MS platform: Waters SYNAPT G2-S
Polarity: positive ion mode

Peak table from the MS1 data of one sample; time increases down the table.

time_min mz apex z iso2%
9.53 431.866 8.3e3 - -
9.53 610.713 8.0e3 - -
9.53 526.770 7.6e3 - -
9.53 708.690 6.9e3 - -
9.53 707.695 4.2e3 - -
9.53 249.003 4.2e3 - -
9.53 650.650 3.0e3 - -
9.53 666.680 2.9e3 - -
9.53 612.713 2.2e3 - -
9.53 710.688 2.2e3 - -
9.53 804.591 1.7e3 - -
9.53 844.528 1.2e3 - -
9.61 822.788 1.0e4 - -
9.61 441.789 9.1e3 - -
9.61 722.733 4.0e3 - -
9.61 351.067 3.4e3 - -
9.61 246.004 3.1e3 - -
9.61 822.701 3.1e3 - -
9.61 785.704 1.9e3 - -
9.61 815.587 1.3e3 - -
9.68 290.883 1.2e4 - -
9.68 236.915 1.2e4 - -
9.68 764.737 1.1e4 1 -
9.68 833.697 1.1e4 - -
9.68 570.781 9.5e3 - -
9.68 835.692 8.8e3 - -
9.68 539.765 6.6e3 - -
9.68 637.741 6.3e3 - -
9.68 250.912 5.0e3 - -
9.68 192.906 5.0e3 - -
9.68 775.656 2.7e3 - -
9.76 706.692 1.0e4 - -
9.76 472.802 9.8e3 - -
9.76 762.658 8.5e3 - -
9.76 428.794 8.5e3 - -
9.76 624.748 8.2e3 - -
9.76 566.705 8.0e3 - -
9.76 414.761 7.6e3 - -
9.76 846.602 7.6e3 - -
9.76 512.737 7.6e3 - -
